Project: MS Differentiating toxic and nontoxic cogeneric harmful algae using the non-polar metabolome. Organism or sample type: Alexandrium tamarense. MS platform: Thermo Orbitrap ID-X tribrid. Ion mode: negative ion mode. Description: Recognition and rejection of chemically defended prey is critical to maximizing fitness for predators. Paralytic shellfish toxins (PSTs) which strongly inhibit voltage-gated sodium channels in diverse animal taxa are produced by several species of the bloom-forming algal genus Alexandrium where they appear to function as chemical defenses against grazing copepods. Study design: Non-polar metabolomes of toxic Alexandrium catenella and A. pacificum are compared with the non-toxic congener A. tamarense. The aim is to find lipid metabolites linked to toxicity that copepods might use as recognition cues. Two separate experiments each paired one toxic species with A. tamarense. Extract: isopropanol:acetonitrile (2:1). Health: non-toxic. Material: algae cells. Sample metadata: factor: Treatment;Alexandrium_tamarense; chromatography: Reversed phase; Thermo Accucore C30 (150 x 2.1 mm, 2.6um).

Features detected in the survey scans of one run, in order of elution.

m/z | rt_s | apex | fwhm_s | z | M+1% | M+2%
1654.055 | 238 | 2.1e5 | 4 | 1 | 84 | 47
863.530 | 238 | 1.9e5 | 4 | 1 | 52 | -
231.932 | 238 | 1.7e5 | 7 | - | - | -
674.477 | 238 | 1.3e5 | 5 | 1 | 52 | -
1459.018 | 238 | 9.5e4 | 3 | - | - | -
969.511 | 238 | 9.0e4 | 4 | - | - | -
887.534 | 238 | 8.0e4 | 4 | - | - | -
967.508 | 239 | 4.8e5 | 6 | - | - | -
996.658 | 239 | 3.0e5 | 5 | 1 | 63 | -
597.452 | 239 | 1.5e5 | 4 | - | - | -
772.514 | 239 | 1.4e5 | 5 | 1 | 54 | -
1167.927 | 239 | 1.2e5 | 3 | 1 | 66 | -
1040.901 | 239 | 8.0e4 | 3 | - | - | -
1077.599 | 239 | 7.7e4 | 4 | - | - | -
618.457 | 239 | 7.6e4 | 5 | - | - | -
1567.093 | 239 | 2.5e5 | 4 | 1 | 100 | 59
800.569 | 239 | 1.1e5 | 5 | - | - | -
951.507 | 239 | 1.1e5 | 3 | 1 | 79 | -
533.043 | 239 | 1.0e5 | 9 | - | - | -
463.023 | 239 | 9.0e4 | 22 | - | - | -
821.542 | 240 | 4.7e5 | 4 | 1 | 47 | 15
968.511 | 240 | 3.2e5 | 6 | - | - | -
784.574 | 240 | 3.1e5 | 5 | 1 | 44 | -
883.848 | 240 | 1.6e5 | 3 | 1 | 70 | -
712.492 | 240 | 1.6e5 | 5 | 1 | 52 | -
786.530 | 240 | 1.4e5 | 4 | 1 | 42 | -
909.579 | 240 | 9.9e4 | 4 | - | - | -
864.546 | 240 | 9.4e4 | 4 | - | - | -
981.488 | 240 | 9.1e4 | 4 | 1 | 88 | -
750.552 | 240 | 9.1e4 | 3 | - | - | -
648.453 | 241 | 2.0e5 | 4 | - | - | -
700.492 | 241 | 2.0e5 | 4 | - | - | -
911.482 | 241 | 1.7e5 | 4 | 1 | 74 | -
1409.959 | 241 | 1.4e5 | 3 | 1 | 121 | 57
486.428 | 241 | 1.3e5 | 5 | - | - | -
699.465 | 241 | 1.3e5 | 5 | 1 | 48 | -
717.495 | 241 | 1.1e5 | 4 | 1 | 72 | -
1618.146 | 241 | 1.0e5 | 4 | - | - | -
431.016 | 241 | 8.5e4 | 15 | - | - | -
918.547 | 241 | 8.1e4 | 3 | - | - | -
1542.062 | 241 | 7.7e4 | 2 | - | - | -
969.524 | 241 | 3.3e5 | 8 | 1 | 62 | 22
912.582 | 241 | 1.8e5 | 3 | - | - | -
949.570 | 241 | 1.7e5 | 4 | 1 | 73 | -
1638.131 | 241 | 1.4e5 | 4 | 1 | 119 | 59
914.598 | 241 | 1.2e5 | 4 | 1 | 60 | -
971.554 | 241 | 8.7e4 | 6 | 1 | 92 | -
720.469 | 241 | 8.5e4 | 12 | - | - | -
836.572 | 241 | 8.4e4 | 3 | - | - | -
850.568 | 242 | 1.4e5 | 4 | 1 | 69 | -
687.557 | 242 | 7.8e4 | 4 | - | - | -
1080.933 | 243 | 2.9e5 | 4 | 1 | 68 | 29
537.426 | 243 | 2.6e5 | 6 | 1 | 34 | -
761.498 | 243 | 1.4e5 | 5 | - | - | -
1623.199 | 243 | 1.2e5 | 4 | 1 | 133 | 41
917.544 | 243 | 1.1e5 | 6 | - | - | -
885.504 | 243 | 1.0e5 | 3 | - | - | -
1548.119 | 243 | 7.8e4 | 3 | 1 | 134 | -
798.574 | 243 | 4.0e5 | 4 | 1 | 41 | 14
839.514 | 243 | 2.5e5 | 4 | 1 | 61 | -
1003.583 | 243 | 2.1e5 | 6 | - | - | -
717.437 | 243 | 8.8e4 | 4 | - | - | -
1644.189 | 244 | 3.0e5 | 4 | 1 | 104 | 51
724.480 | 244 | 1.0e5 | 6 | - | - | -
1712.188 | 244 | 2.4e5 | 3 | 1 | 101 | 54
1479.091 | 244 | 1.5e5 | 4 | 1 | 93 | 57
925.567 | 244 | 9.9e4 | 4 | - | - | -
1221.783 | 245 | 2.1e5 | 3 | 1 | 47 | 26
561.419 | 245 | 1.1e5 | 4 | - | - | -
1004.586 | 245 | 1.1e5 | 6 | - | - | -
1622.189 | 245 | 1.1e5 | 4 | - | - | -
1175.777 | 245 | 7.8e4 | 4 | - | - | -
933.539 | 245 | 1.4e5 | 8 | - | - | -
1030.522 | 245 | 1.2e5 | 4 | 1 | 86 | 25
882.559 | 245 | 1.2e5 | 4 | 1 | 52 | -
1616.111 | 245 | 1.2e5 | 3 | 1 | 83 | 60
957.565 | 245 | 1.0e5 | 7 | - | - | -
701.499 | 246 | 1.9e5 | 4 | 1 | 43 | -
549.526 | 246 | 1.6e5 | 5 | - | - | -
796.595 | 246 | 7.8e4 | 4 | 1 | 50 | -
725.482 | 246 | 7.6e4 | 9 | - | - | -
731.489 | 246 | 4.7e5 | 4 | 1 | 54 | -
719.466 | 246 | 1.3e5 | 16 | - | - | -
276.992 | 246 | 9.6e4 | 27 | - | - | -
1015.529 | 246 | 8.2e4 | 3 | - | - | -
873.537 | 247 | 4.6e5 | 4 | 1 | 51 | 18
861.502 | 247 | 3.2e5 | 5 | 1 | 50 | -
495.454 | 247 | 2.0e5 | 4 | 1 | 45 | -
845.467 | 247 | 1.9e5 | 6 | 1 | 57 | -
721.460 | 247 | 1.3e5 | 4 | 1 | 55 | -
774.500 | 248 | 2.4e5 | 4 | - | - | -
1000.537 | 248 | 1.5e5 | 6 | - | - | -
527.412 | 248 | 1.5e5 | 4 | 1 | 39 | -
750.496 | 248 | 1.4e5 | 4 | - | - | -
1018.584 | 248 | 9.3e4 | 3 | 1 | 60 | -
745.482 | 248 | 8.9e4 | 17 | - | - | -
765.483 | 248 | 2.0e5 | 2 | - | - | -
767.532 | 248 | 2.0e5 | 5 | 1 | 58 | -
813.480 | 248 | 1.7e5 | 3 | - | - | -
811.464 | 248 | 1.5e5 | 2 | - | - | -
975.533 | 248 | 1.4e5 | 5 | - | - | -
816.563 | 248 | 8.1e4 | 3 | - | - | -
1034.525 | 249 | 4.2e5 | 4 | 1 | 79 | 24
733.502 | 249 | 3.7e5 | 6 | 1 | 47 | -
632.489 | 249 | 1.6e5 | 4 | - | - | -
935.554 | 249 | 1.4e5 | 5 | 1 | 65 | -
814.525 | 249 | 1.4e5 | 4 | - | - | -
1572.058 | 249 | 1.0e5 | 2 | - | - | -
1460.050 | 249 | 8.8e4 | 3 | 1 | 87 | -
759.518 | 249 | 3.3e5 | 7 | 1 | 44 | -
999.534 | 249 | 1.9e5 | 6 | - | - | -
1059.592 | 249 | 1.4e5 | 4 | 1 | 67 | -
817.547 | 249 | 9.5e4 | 3 | - | - | -
1043.560 | 249 | 8.9e4 | 5 | 1 | 82 | -
1765.951 | 249 | 8.4e4 | 40 | - | - | -
812.509 | 250 | 2.3e5 | 4 | 1 | 53 | 33
889.549 | 250 | 1.9e5 | 4 | 1 | 67 | 27
636.476 | 250 | 1.4e5 | 5 | 1 | 56 | -
483.009 | 250 | 1.0e5 | 16 | - | - | -
936.515 | 250 | 2.7e5 | 4 | 1 | 58 | -
762.508 | 250 | 2.5e5 | 5 | 1 | 50 | -
776.532 | 250 | 1.5e5 | 4 | 1 | 59 | -
1600.077 | 250 | 1.4e5 | 3 | 1 | 123 | 59
600.499 | 250 | 9.0e4 | 9 | - | - | -
714.492 | 251 | 3.9e5 | 5 | 1 | 47 | -
858.610 | 251 | 2.6e5 | 5 | 1 | 60 | -
760.483 | 251 | 1.6e5 | 6 | - | - | -
856.511 | 251 | 1.1e5 | 5 | - | - | -
645.450 | 251 | 1.1e5 | 11 | - | - | -
194.989 | 251 | 8.1e4 | 14 | - | - | -
852.584 | 251 | 7.9e4 | 4 | - | - | -
583.414 | 252 | 8.5e4 | 3 | - | - | -
1000.635 | 252 | 7.7e4 | 4 | - | - | -
870.610 | 253 | 2.4e5 | 5 | 1 | 62 | 21
849.585 | 253 | 2.2e5 | 4 | 1 | 66 | -
906.556 | 253 | 1.9e5 | 4 | 1 | 53 | -
764.567 | 253 | 1.7e5 | 3 | 1 | 70 | -
839.555 | 253 | 1.1e5 | 4 | - | - | -
447.027 | 253 | 8.5e4 | 14 | - | - | -
368.999 | 253 | 8.5e4 | 18 | - | - | -
637.010 | 253 | 8.0e4 | 10 | - | - | -
870.592 | 253 | 7.9e4 | 4 | 1 | 62 | -
218.989 | 253 | 7.8e4 | 34 | - | - | -
800.545 | 253 | 2.5e5 | 3 | 1 | 59 | 36
792.561 | 253 | 1.9e5 | 4 | 1 | 35 | -
838.550 | 253 | 1.1e5 | 4 | - | - | -
946.549 | 253 | 1.0e5 | 4 | - | - | -
924.551 | 253 | 9.5e4 | 4 | - | - | -
917.572 | 253 | 9.0e4 | 4 | 1 | 65 | -
961.611 | 253 | 7.9e4 | 4 | 1 | 57 | -
345.104 | 254 | 2.3e5 | 22 | - | - | -
259.002 | 254 | 1.6e5 | 8 | - | - | -
226.995 | 254 | 1.1e5 | 18 | - | - | -
241.011 | 254 | 1.0e5 | 24 | - | - | -
724.573 | 254 | 4.6e5 | 4 | 1 | 50 | -
688.477 | 254 | 3.2e5 | 4 | 1 | 42 | -
690.531 | 254 | 2.8e5 | 4 | 1 | 50 | -
821.542 | 254 | 2.1e5 | 5 | - | - | -
830.615 | 254 | 1.6e5 | 4 | 1 | 55 | -
813.490 | 254 | 1.4e5 | 4 | 1 | 44 | -
700.484 | 254 | 1.3e5 | 4 | - | - | -
610.460 | 254 | 1.1e5 | 4 | - | - | -
1065.581 | 254 | 8.5e4 | 4 | 1 | 74 | -
873.561 | 254 | 8.2e4 | 5 | - | - | -
908.611 | 254 | 8.0e4 | 4 | - | - | -
574.484 | 255 | 1.4e5 | 3 | - | - | -
734.467 | 255 | 1.3e5 | 3 | - | - | -
1231.716 | 255 | 1.2e5 | 4 | 1 | 95 | -
947.553 | 255 | 9.8e4 | 4 | 1 | 48 | -
983.536 | 255 | 9.8e4 | 5 | 1 | 64 | -
675.465 | 255 | 4.7e5 | 5 | 1 | 38 | -
299.099 | 255 | 4.0e5 | 23 | - | - | -
832.616 | 255 | 4.0e5 | 4 | 1 | 50 | 16
697.460 | 255 | 3.1e5 | 5 | 1 | 45 | 35
495.454 | 255 | 1.5e5 | 4 | 1 | 34 | -
674.468 | 255 | 1.4e5 | 6 | - | - | -
527.412 | 255 | 9.7e4 | 4 | - | - | -
724.480 | 255 | 9.1e4 | 5 | - | - | -
917.544 | 256 | 3.9e5 | 4 | 1 | 61 | 20
821.467 | 256 | 3.5e5 | 6 | 1 | 61 | 23
1397.975 | 256 | 1.2e5 | 4 | 1 | 79 | 46
814.532 | 256 | 1.1e5 | 6 | - | - | -
774.530 | 256 | 7.7e4 | 4 | - | - | -
911.520 | 256 | 4.1e5 | 4 | 1 | 54 | 19
1369.981 | 256 | 2.5e5 | 4 | 1 | 89 | 49
969.524 | 256 | 2.4e5 | 4 | 1 | 70 | 22
967.508 | 256 | 2.4e5 | 6 | 1 | 84 | -
999.534 | 256 | 2.2e5 | 5 | 1 | 74 | 25
1550.087 | 256 | 2.2e5 | 3 | 1 | 120 | 47
1057.577 | 256 | 1.8e5 | 6 | 1 | 88 | 25
949.497 | 256 | 1.8e5 | 4 | 1 | 81 | -
702.492 | 256 | 1.1e5 | 3 | - | - | -
977.493 | 256 | 1.1e5 | 3 | 1 | 66 | -
248.961 | 256 | 1.1e5 | 5 | - | - | -
601.029 | 256 | 9.6e4 | 28 | - | - | -
983.503 | 256 | 8.1e4 | 4 | 1 | 87 | -
634.505 | 257 | 4.3e5 | 4 | - | - | -
630.477 | 257 | 2.7e5 | 4 | 1 | 39 | -
789.511 | 257 | 2.5e5 | 3 | 1 | 40 | -
759.527 | 257 | 2.3e5 | 4 | 1 | 45 | -
933.517 | 257 | 1.8e5 | 5 | 1 | 55 | -
810.538 | 257 | 7.7e4 | 4 | - | - | -
293.176 | 258 | 3.0e5 | 16 | - | - | -
819.484 | 258 | 2.6e5 | 7 | 1 | 47 | -
589.450 | 258 | 2.5e5 | 4 | 1 | 47 | -
1287.733 | 258 | 2.5e5 | 4 | 1 | 59 | -
383.353 | 258 | 2.4e5 | 12 | 1 | 38 | -
649.552 | 258 | 2.4e5 | 7 | 1 | 33 | -
806.542 | 258 | 2.1e5 | 3 | 1 | 47 | -
664.516 | 258 | 2.0e5 | 8 | 1 | 48 | -
922.551 | 258 | 1.2e5 | 4 | 1 | 61 | -
1041.545 | 258 | 1.0e5 | 4 | 1 | 65 | -
684.461 | 258 | 7.6e4 | 3 | - | - | -
1121.334 | 258 | 8.8e4 | 3 | - | - | -
997.647 | 259 | 4.2e5 | 4 | 1 | 53 | 23
341.145 | 259 | 7.9e4 | 17 | - | - | -
1423.053 | 259 | 2.4e5 | 4 | 1 | 88 | 54
1333.000 | 259 | 1.3e5 | 3 | 1 | 102 | -
760.482 | 259 | 7.9e4 | 4 | - | - | -
197.808 | 260 | 1.3e5 | 3 | - | - | -
168.836 | 260 | 9.8e4 | 5 | - | - | -
874.471 | 260 | 9.6e4 | 4 | - | - | -
866.600 | 260 | 8.6e4 | 4 | - | - | -
195.811 | 260 | 8.5e4 | 3 | - | - | -
1365.010 | 260 | 8.3e4 | 3 | - | - | -
1480.074 | 260 | 8.1e4 | 3 | 1 | 111 | -
806.483 | 260 | 2.5e5 | 5 | 1 | 44 | -
1342.025 | 260 | 1.5e5 | 3 | 1 | 89 | -
636.476 | 260 | 9.6e4 | 3 | - | - | -
875.530 | 260 | 9.0e4 | 7 | - | - | -
828.540 | 261 | 1.7e5 | 4 | 1 | 55 | -
170.833 | 261 | 1.5e5 | 7 | - | - | -
823.558 | 261 | 1.1e5 | 6 | 1 | 53 | -
1383.016 | 261 | 3.5e5 | 4 | 1 | 109 | 60
872.626 | 261 | 2.5e5 | 4 | 1 | 65 | -
830.555 | 261 | 1.9e5 | 5 | 1 | 76 | -
172.830 | 261 | 1.1e5 | 4 | - | - | -
1013.586 | 261 | 1.1e5 | 5 | 1 | 58 | -
933.539 | 262 | 3.9e5 | 6 | 1 | 59 | 20
986.558 | 262 | 2.5e5 | 4 | 1 | 64 | 22
483.454 | 262 | 1.4e5 | 4 | - | - | -
521.470 | 262 | 1.3e5 | 6 | - | - | -
298.996 | 262 | 9.6e4 | 12 | - | - | -
675.568 | 263 | 3.3e5 | 4 | 1 | 37 | -
869.500 | 263 | 2.7e5 | 4 | 1 | 69 | -
1498.006 | 263 | 2.6e5 | 4 | 1 | 107 | 40
785.542 | 263 | 1.8e5 | 4 | 1 | 65 | -
1007.612 | 263 | 9.2e4 | 13 | 1 | 68 | -
749.473 | 263 | 3.3e5 | 4 | 1 | 44 | -
971.554 | 263 | 3.0e5 | 4 | 1 | 77 | 23
981.487 | 263 | 2.5e5 | 4 | 1 | 51 | -
835.538 | 263 | 2.4e5 | 4 | 1 | 43 | -
852.584 | 263 | 2.4e5 | 4 | 1 | 63 | -
1409.032 | 263 | 2.3e5 | 3 | 1 | 62 | 33
987.520 | 263 | 2.2e5 | 7 | 1 | 29 | -
774.495 | 263 | 2.0e5 | 6 | 1 | 50 | -
1009.555 | 263 | 2.0e5 | 5 | 1 | 56 | -
660.521 | 263 | 1.5e5 | 4 | 1 | 36 | -
1524.005 | 263 | 1.2e5 | 4 | 1 | 81 | -
1497.010 | 263 | 9.3e4 | 3 | - | - | -
868.503 | 263 | 8.6e4 | 2 | - | - | -
743.532 | 264 | 1.5e5 | 4 | 1 | 46 | -
1260.016 | 264 | 1.1e5 | 5 | - | - | -
832.499 | 264 | 8.8e4 | 3 | - | - | -
764.512 | 264 | 3.2e5 | 4 | 1 | 52 | 31
719.452 | 264 | 2.5e5 | 4 | 1 | 48 | -
248.961 | 264 | 1.1e5 | 5 | - | - | -
691.563 | 264 | 8.6e4 | 5 | - | - | -
1347.958 | 265 | 2.0e5 | 4 | 1 | 94 | 47
1355.001 | 265 | 1.4e5 | 3 | 1 | 96 | -
721.502 | 265 | 1.2e5 | 5 | - | - | -
701.552 | 265 | 8.9e4 | 3 | - | - | -
607.458 | 265 | 1.8e5 | 3 | - | - | -
1028.569 | 265 | 1.6e5 | 4 | 1 | 40 | -
642.490 | 265 | 1.2e5 | 4 | - | - | -
734.499 | 265 | 1.1e5 | 3 | - | - | -
1197.911 | 265 | 1.1e5 | 3 | 1 | 118 | -
367.264 | 265 | 8.7e4 | 3 | - | - | -
408.991 | 265 | 7.8e4 | 19 | - | - | -
262.995 | 265 | 7.6e4 | 13 | - | - | -
997.519 | 266 | 2.3e5 | 4 | 1 | 85 | -
659.505 | 266 | 1.7e5 | 3 | - | - | -
772.522 | 266 | 1.6e5 | 4 | - | - | -
910.590 | 266 | 1.2e5 | 5 | 1 | 55 | -
1205.956 | 266 | 9.7e4 | 3 | - | - | -
1185.994 | 266 | 3.7e5 | 3 | 1 | 63 | 27
746.488 | 266 | 2.2e5 | 5 | 1 | 65 | -
1288.039 | 266 | 1.8e5 | 5 | 1 | 32 | -
173.436 | 266 | 1.8e5 | 10 | - | - | -
1437.066 | 266 | 1.3e5 | 4 | 1 | 85 | -
640.515 | 266 | 1.3e5 | 4 | 2 | 54 | -
614.496 | 266 | 1.2e5 | 4 | - | - | -
1184.997 | 266 | 1.1e5 | 3 | - | - | -
770.480 | 266 | 1.0e5 | 4 | - | - | -
983.533 | 266 | 7.9e4 | 3 | - | - | -
1366.979 | 266 | 7.6e4 | 21 | - | - | -
755.532 | 267 | 2.6e5 | 6 | 1 | 46 | -
689.511 | 267 | 1.9e5 | 6 | 1 | 37 | -
636.277 | 267 | 1.6e5 | 2 | - | - | -
587.013 | 267 | 8.4e4 | 11 | - | - | -
320.998 | 267 | 7.8e4 | 4 | - | - | -
915.546 | 268 | 3.4e5 | 5 | 1 | 54 | -
689.547 | 268 | 1.6e5 | 6 | 1 | 49 | -
801.557 | 268 | 8.4e4 | 4 | - | - | -
1039.596 | 268 | 3.8e5 | 6 | 1 | 65 | -
688.425 | 268 | 2.0e5 | 3 | 1 | 40 | -
1486.041 | 268 | 1.0e5 | 4 | 1 | 141 | 57
1337.026 | 269 | 4.7e5 | 3 | 1 | 66 | 29
1576.095 | 269 | 2.5e5 | 4 | 1 | 100 | 56
1213.984 | 269 | 2.5e5 | 3 | 1 | 83 | 33
728.514 | 269 | 1.9e5 | 3 | 1 | 32 | -
231.932 | 269 | 1.9e5 | 4 | - | - | -
1715.057 | 269 | 1.6e5 | 3 | - | - | -
821.534 | 269 | 1.3e5 | 7 | - | - | -
1570.058 | 269 | 1.3e5 | 3 | 1 | 78 | -
706.435 | 269 | 9.9e4 | 3 | - | - | -
1714.056 | 269 | 9.6e4 | 3 | - | - | -
864.548 | 269 | 8.1e4 | 3 | - | - | -
627.028 | 269 | 8.1e4 | 15 | - | - | -
381.018 | 269 | 8.0e4 | 6 | - | - | -
1528.077 | 269 | 7.7e4 | 3 | - | - | -
765.483 | 269 | 2.3e5 | 3 | - | - | -
909.509 | 269 | 2.2e5 | 4 | 1 | 57 | -
1074.780 | 269 | 1.6e5 | 2 | - | - | -
871.465 | 269 | 1.4e5 | 2 | 1 | 75 | -
1125.680 | 269 | 1.3e5 | 5 | 1 | 63 | -
613.012 | 269 | 8.7e4 | 4 | - | - | -
1522.059 | 269 | 8.5e4 | 3 | - | - | -
439.252 | 269 | 8.2e4 | 3 | - | - | -
827.525 | 269 | 8.1e4 | 4 | - | - | -
485.274 | 270 | 3.1e5 | 3 | - | - | -
1080.634 | 270 | 2.1e5 | 4 | 1 | 72 | 44
688.448 | 270 | 1.2e5 | 3 | - | - | -
1232.719 | 270 | 9.5e4 | 4 | - | - | -
977.497 | 270 | 8.4e4 | 4 | - | - | -
1371.029 | 270 | 1.3e5 | 4 | 1 | 77 | -
731.522 | 270 | 1.2e5 | 8 | - | - | -
1044.564 | 270 | 8.8e4 | 7 | - | - | -
771.451 | 271 | 2.3e5 | 4 | 1 | 45 | -
1027.566 | 271 | 2.1e5 | 5 | 1 | 61 | -
523.359 | 271 | 1.8e5 | 3 | - | - | -
703.563 | 271 | 1.7e5 | 3 | 1 | 49 | -
799.530 | 271 | 1.6e5 | 3 | 1 | 37 | -
1386.010 | 271 | 1.6e5 | 3 | 1 | 82 | -
674.463 | 271 | 1.5e5 | 2 | - | - | -
621.429 | 271 | 1.4e5 | 3 | - | - | -
970.527 | 271 | 1.3e5 | 5 | - | - | -
856.571 | 271 | 1.2e5 | 4 | - | - | -
653.478 | 271 | 1.2e5 | 3 | 1 | 43 | -
1067.633 | 271 | 1.1e5 | 4 | - | - | -
698.477 | 271 | 1.0e5 | 5 | - | - | -
846.535 | 271 | 9.5e4 | 4 | - | - | -
549.359 | 271 | 9.1e4 | 3 | - | - | -
950.658 | 271 | 7.7e4 | 2 | 1 | 85 | -
933.539 | 271 | 4.4e5 | 4 | 1 | 72 | 19
704.499 | 271 | 1.9e5 | 3 | - | - | -
963.586 | 271 | 1.8e5 | 5 | 1 | 75 | -
1393.996 | 271 | 1.6e5 | 3 | 1 | 84 | 48
1601.164 | 271 | 1.6e5 | 3 | 1 | 98 | 58
505.351 | 271 | 1.5e5 | 3 | - | - | -
991.580 | 271 | 1.3e5 | 3 | 1 | 51 | -
862.597 | 271 | 1.3e5 | 5 | - | - | -
841.577 | 271 | 1.0e5 | 4 | 1 | 74 | -
737.498 | 271 | 8.4e4 | 5 | - | - | -
1466.973 | 271 | 8.2e4 | 62 | - | - | -
1462.134 | 271 | 7.9e4 | 3 | 1 | 75 | -
631.458 | 272 | 3.2e5 | 4 | 1 | 45 | -
579.510 | 272 | 1.4e5 | 3 | 1 | 45 | -
598.505 | 272 | 1.4e5 | 3 | 2 | 48 | -
1008.601 | 272 | 1.1e5 | 6 | 1 | 82 | -
749.569 | 272 | 9.6e4 | 3 | - | - | -
821.590 | 272 | 7.6e4 | 13 | 1 | 61 | -
679.433 | 272 | 1.4e5 | 4 | 1 | 57 | -
1104.758 | 272 | 1.1e5 | 3 | - | - | -
1700.255 | 272 | 9.8e4 | 4 | 1 | 143 | 71
521.470 | 272 | 7.7e4 | 3 | - | - | -
293.176 | 273 | 3.9e5 | 8 | 1 | 19 | -
971.554 | 273 | 2.4e5 | 5 | 1 | 83 | 18
1269.950 | 273 | 2.2e5 | 5 | 1 | 69 | 41
173.435 | 273 | 1.5e5 | 7 | - | - | -
1485.103 | 273 | 1.5e5 | 4 | 1 | 115 | 73
998.522 | 273 | 1.5e5 | 6 | - | - | -
1324.945 | 273 | 1.2e5 | 3 | - | - | -
815.511 | 273 | 1.1e5 | 12 | - | - | -
401.005 | 273 | 9.0e4 | 11 | - | - | -
1243.935 | 273 | 8.4e4 | 5 | 1 | 83 | -
863.601 | 273 | 8.1e4 | 4 | - | - | -
1297.943 | 274 | 2.9e5 | 3 | 1 | 81 | 41
840.582 | 274 | 2.7e5 | 6 | 1 | 54 | -
704.547 | 274 | 1.6e5 | 4 | 1 | 46 | -
1271.927 | 274 | 1.3e5 | 4 | 1 | 82 | -
569.022 | 274 | 1.1e5 | 11 | - | - | -
584.489 | 274 | 8.8e4 | 4 | - | - | -
1323.942 | 274 | 8.6e4 | 3 | - | - | -
1123.731 | 274 | 1.3e5 | 5 | 1 | 75 | 34
911.482 | 274 | 1.0e5 | 3 | 1 | 57 | -
788.545 | 275 | 2.0e5 | 5 | 1 | 50 | -
674.468 | 275 | 1.9e5 | 5 | - | - | -
566.478 | 275 | 3.0e5 | 4 | 1 | 41 | -
545.043 | 275 | 8.2e4 | 17 | - | - | -
